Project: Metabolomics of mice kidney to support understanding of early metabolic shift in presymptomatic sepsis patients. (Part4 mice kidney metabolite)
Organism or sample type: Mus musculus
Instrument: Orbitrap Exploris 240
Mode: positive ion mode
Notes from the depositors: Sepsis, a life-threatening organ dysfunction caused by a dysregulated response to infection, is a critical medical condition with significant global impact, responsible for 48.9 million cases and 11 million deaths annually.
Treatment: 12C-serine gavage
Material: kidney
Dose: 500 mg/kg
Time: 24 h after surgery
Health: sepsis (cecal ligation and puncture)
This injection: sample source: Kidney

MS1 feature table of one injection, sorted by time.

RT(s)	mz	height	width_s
428	895.093	1.6e6	3
428	745.411	1.5e6	3
428	770.095	1.4e6	3
428	846.420	1.3e6	2
428	894.291	1.2e6	3
428	507.318	1.0e6	2
428	564.281	8.9e5	3
428	533.341	7.3e5	3
428	684.881	6.6e5	3
428	684.630	5.3e5	3
428	429.308	4.6e5	4
428	335.134	4.6e5	3
428	639.496	4.3e5	3
428	628.355	3.3e5	3
428	773.963	3.3e5	5
429	159.065	2.0e6	5
429	821.207	1.3e6	3
429	806.952	1.3e6	2
429	639.025	7.3e5	3
429	301.162	5.2e5	3
429	229.143	4.3e5	3
429	749.579	3.8e5	4
429	764.633	1.6e6	3
429	698.149	1.5e6	2
429	697.899	1.4e6	3
429	675.367	1.3e6	4
429	675.467	1.3e6	3
429	229.227	8.1e5	3
429	860.211	7.3e5	4
429	756.880	7.0e5	3
429	750.184	6.6e5	3
429	860.337	6.6e5	3
429	757.128	6.2e5	3
429	844.332	5.6e5	3
429	843.959	5.4e5	3
429	455.739	5.1e5	3
429	860.086	5.0e5	3
429	767.411	4.7e5	6
429	169.122	4.3e5	5
429	917.448	3.2e5	3
429	956.517	2.9e5	4
430	688.471	2.1e6	3
430	514.360	2.0e6	3
430	764.745	1.9e6	4
430	688.371	1.9e6	3
430	750.518	1.6e6	4
430	688.572	1.5e6	3
430	750.407	1.5e6	3
430	750.295	1.4e6	3
430	688.271	1.4e6	3
430	675.667	1.3e6	3
430	675.567	1.3e6	3
430	765.079	1.2e6	4
430	764.521	1.1e6	3
430	688.672	9.9e5	3
430	865.474	9.3e5	4
430	358.270	8.5e5	7
430	844.209	7.3e5	3
430	577.367	6.0e5	3
430	844.083	5.8e5	3
430	750.853	5.7e5	3
430	151.112	5.6e5	5
430	675.267	5.3e5	3
430	860.462	5.2e5	3
430	321.131	5.0e5	3
430	823.260	4.8e5	3
430	819.064	4.7e5	3
430	769.196	4.4e5	3
430	705.645	4.1e5	9
430	705.794	3.8e5	3
430	380.253	3.7e5	7
430	724.396	3.6e5	5
431	200.128	2.0e6	3
431	378.239	1.8e6	3
431	777.310	1.0e6	3
431	834.442	9.1e5	3
431	647.849	8.8e5	4
431	699.880	8.3e5	3
431	699.680	7.4e5	3
431	777.198	6.4e5	3
431	107.085	5.9e5	6
431	777.089	5.3e5	3
431	699.580	5.2e5	3
431	599.380	5.1e5	3
431	869.463	5.1e5	5
431	823.089	4.6e5	3
431	223.130	4.0e5	3
431	125.096	2.6e5	3
431	344.255	2.0e6	3
431	155.107	2.0e6	3
431	109.101	1.9e6	3
431	195.099	1.7e6	3
431	710.988	1.2e6	4
431	699.781	9.0e5	3
431	647.598	6.7e5	3
431	888.481	6.1e5	3
431	701.404	6.0e5	3
431	699.980	5.9e5	3
431	897.490	5.6e5	4
431	794.854	5.2e5	3
431	137.096	5.2e5	3
431	811.079	4.8e5	3
431	830.357	4.5e5	4
431	863.978	3.8e5	8
431	777.644	3.8e5	3
431	736.391	3.0e5	3
432	672.785	2.0e6	3
432	839.976	2.0e6	3
432	672.183	1.7e6	3
432	789.874	1.5e6	3
432	843.222	1.3e6	3
432	842.972	1.2e6	3
432	711.089	1.2e6	3
432	726.802	1.1e6	3
432	711.189	1.1e6	4
432	710.888	1.0e6	3
432	789.764	1.0e6	4
432	726.659	1.0e6	3
432	560.655	9.3e5	3
432	672.985	9.1e5	3
432	415.292	7.9e5	3
432	560.487	7.2e5	4
432	842.720	7.2e5	4
432	845.722	5.8e5	4
432	789.650	5.6e5	3
432	761.028	4.8e5	4
432	888.357	4.6e5	3
432	888.606	3.9e5	3
432	897.737	3.5e5	3
432	853.957	3.0e5	3
433	757.031	1.6e6	3
433	630.693	1.6e6	3
433	857.735	1.4e6	3
433	630.525	1.3e6	3
433	686.992	1.3e6	4
433	686.391	1.3e6	3
433	847.599	1.0e6	3
433	687.193	8.9e5	3
433	790.210	8.5e5	3
433	847.934	7.9e5	3
433	847.433	7.6e5	3
433	537.820	7.5e5	3
433	619.343	7.4e5	3
433	726.515	6.9e5	3
433	572.327	6.5e5	3
433	698.745	6.0e5	3
433	267.121	5.5e5	3
433	710.789	5.4e5	5
433	517.289	4.8e5	3
433	273.167	4.5e5	5
433	572.160	4.5e5	4
433	888.739	4.3e5	5
433	560.321	3.9e5	3
433	117.091	3.7e5	5
433	653.340	3.7e5	3
433	210.110	2.8e5	6
433	188.128	2.8e5	6
433	818.453	2.7e5	7
433	207.159	2.7e5	3
433	848.267	2.6e5	4
433	598.998	1.9e6	3
433	547.312	1.7e6	3
433	756.229	1.5e6	3
433	945.536	1.4e6	3
433	945.283	1.3e6	3
433	813.444	1.2e6	2
433	759.702	1.1e6	3
433	562.571	1.1e6	3
433	441.210	8.9e5	3
433	759.953	8.8e5	3
433	630.360	8.2e5	3
433	562.321	7.4e5	3
433	946.034	6.5e5	3
433	759.451	5.8e5	3
433	713.802	4.5e5	3
433	757.084	4.4e5	5
433	777.437	4.3e5	3
433	830.049	3.6e5	5
434	573.338	1.0e6	3
434	782.614	6.7e5	3
434	782.713	5.4e5	3
434	825.464	4.9e5	3
434	782.513	4.9e5	3
434	760.202	4.5e5	5
434	463.292	4.0e5	2
434	741.555	3.7e5	3
434	825.715	3.0e5	6
434	330.239	2.8e5	4
434	101.060	2.8e5	7
434	155.047	1.2e6	2
434	327.170	1.2e6	3
434	103.039	1.2e6	3
434	177.112	1.0e6	3
434	199.094	1.0e6	3
434	741.697	6.2e5	3
434	649.111	5.7e5	2
434	530.811	4.0e5	3
434	741.842	3.4e5	3
434	649.487	2.9e5	3
434	577.321	2.7e5	3
435	621.846	8.1e5	3
435	356.254	6.4e5	3
435	649.360	5.9e5	4
435	689.391	5.7e5	6
436	905.002	1.5e6	3
436	732.423	8.6e5	3
436	392.255	6.8e5	5
436	669.362	5.9e5	3
436	861.742	5.7e5	3
436	861.492	5.2e5	4
436	863.471	5.2e5	9
436	669.111	5.1e5	3
436	863.213	4.9e5	3
436	163.060	4.7e5	3
436	689.594	4.7e5	3
436	862.960	3.0e5	6
436	414.236	2.7e5	3
436	151.112	9.2e5	3
436	88.021	8.6e5	3
436	843.732	8.3e5	3
436	179.107	7.2e5	5
436	675.187	7.0e5	3
436	776.191	6.9e5	3
436	185.116	6.6e5	5
436	133.101	6.1e5	3
436	843.481	6.1e5	3
436	223.131	5.6e5	3
436	675.388	5.1e5	3
436	181.071	4.9e5	3
436	747.180	4.8e5	3
436	143.107	4.5e5	3
436	93.070	4.5e5	3
436	502.300	3.5e5	3
436	674.986	2.9e5	3
436	685.370	2.9e5	3
436	691.372	2.7e5	3
436	125.096	2.7e5	5
437	651.873	2.1e6	3
437	231.207	1.7e6	3
437	171.102	1.2e6	3
437	658.880	1.1e6	3
437	189.112	9.6e5	3
437	203.128	7.8e5	3
437	775.936	7.5e5	4
437	842.252	7.2e5	3
437	684.943	6.8e5	3
437	685.088	6.5e5	3
437	225.043	6.4e5	3
437	123.117	6.0e5	6
437	798.932	5.9e5	3
437	841.852	5.5e5	3
437	684.799	5.4e5	3
437	842.451	5.2e5	3
437	747.429	4.9e5	3
437	798.765	4.8e5	3
437	740.427	4.7e5	3
437	202.144	3.9e5	3
437	715.168	3.5e5	3
437	217.143	3.4e5	3
437	157.122	3.4e5	3
437	687.370	3.2e5	7
437	739.683	2.7e5	4
438	842.053	9.0e5	3
438	714.918	5.0e5	3
438	776.306	4.1e5	5
438	701.877	3.5e5	3
438	737.490	2.8e5	3
438	452.241	5.6e5	3
438	860.125	3.8e5	3
438	841.650	3.3e5	3
438	195.138	3.1e5	9
438	776.359	3.0e5	4
438	776.097	2.7e5	5
439	227.125	2.0e6	3
439	172.133	1.7e6	3
439	101.096	1.4e6	3
439	443.323	1.1e6	3
439	155.107	9.2e5	5
439	505.266	8.2e5	3
439	804.206	7.5e5	3
439	83.085	4.8e5	3
439	195.099	4.4e5	4
439	527.248	4.3e5	3
439	803.957	4.1e5	4
439	154.123	3.3e5	4
440	380.252	7.7e5	4
440	173.117	4.4e5	5
440	241.143	3.2e5	3
440	213.149	2.6e5	9
440	854.976	2.5e5	6
440	165.091	3.4e5	5
441	645.373	1.8e6	3
441	569.983	1.2e6	3
441	129.091	7.8e5	3
441	776.254	4.0e5	4
442	198.149	1.0e6	3
442	651.702	7.2e5	3
442	791.166	5.2e5	3
442	791.416	3.2e5	9
443	89.071	1.0e6	3
443	853.813	9.4e5	3
443	177.127	7.3e5	3
443	713.374	3.9e5	5
443	186.149	3.5e5	5
443	207.159	1.2e6	3
443	183.138	1.2e6	3
443	222.146	7.4e5	3
443	201.149	6.1e5	3
443	792.417	4.2e5	3
443	199.180	3.1e5	6
444	265.070	2.1e6	3
444	649.427	1.6e6	3
444	95.085	8.8e5	4
444	334.178	6.1e5	3
444	225.043	5.5e5	3
444	119.085	5.4e5	3
444	151.096	3.8e5	7
444	225.149	3.0e5	12
445	289.212	1.3e6	3
445	187.133	4.7e5	5
445	682.893	4.2e5	3
445	868.633	4.1e5	3
445	903.758	5.8e5	3
445	683.142	4.3e5	3
445	169.122	3.8e5	13
445	857.200	3.6e5	3
446	350.181	2.2e6	3
446	829.195	1.9e6	3
446	828.945	1.9e6	3
446	556.407	1.7e6	3
446	663.559	1.6e6	3
446	663.359	1.5e6	3
446	355.137	1.4e6	3
446	663.760	1.1e6	3
446	761.735	1.1e6	3
446	761.954	6.8e5	4
446	812.458	6.5e5	5
446	856.824	6.3e5	5
446	761.843	6.0e5	3
446	842.449	4.5e5	5
447	778.185	1.7e6	3
447	778.075	1.6e6	3
447	777.960	1.4e6	5
447	875.456	1.0e6	3
447	754.061	9.6e5	3
447	700.467	9.0e5	3
447	778.404	8.7e5	3
447	914.085	7.6e5	5
447	607.507	7.2e5	3
447	625.674	5.4e5	3
447	856.945	4.8e5	4
447	824.844	4.4e5	5
447	700.667	4.2e5	3
447	652.555	1.8e6	3
447	99.080	1.8e6	3
447	225.110	1.5e6	3
447	910.507	1.4e6	3
447	728.206	1.4e6	3
447	729.006	1.3e6	3
447	173.117	1.1e6	3
447	543.463	9.9e5	3
447	700.268	9.9e5	3
447	372.286	7.4e5	3
447	820.434	7.2e5	4
447	171.138	4.0e5	8
447	824.641	3.5e5	3
449	309.227	1.8e6	4
449	748.219	1.4e6	3
449	748.421	1.2e6	3
449	781.620	1.3e6	3
449	870.995	5.2e5	4
450	646.195	2.2e6	3
450	646.362	2.1e6	3
450	551.171	1.6e6	3
450	775.033	1.5e6	4
450	71.412	1.5e6	3
450	71.393	1.4e6	3
450	781.822	1.4e6	3
450	782.020	1.4e6	3
450	651.852	1.4e6	3
450	71.430	1.2e6	3
451	797.050	4.4e5	5
451	293.196	4.5e5	3
453	212.164	1.4e6	2
453	783.839	9.7e5	3
453	783.638	5.3e5	4
454	158.027	1.2e6	3
454	236.072	1.1e6	3
455	287.149	2.1e6	3
455	268.188	8.5e5	3
455	686.045	3.7e5	3
455	772.656	3.1e5	5
456	732.461	8.1e5	3
457	878.752	2.2e6	3
457	878.651	2.2e6	3
457	878.851	2.2e6	3
457	799.049	2.0e6	3
457	878.552	1.9e6	3
457	798.775	1.6e6	3
457	799.138	1.3e6	3
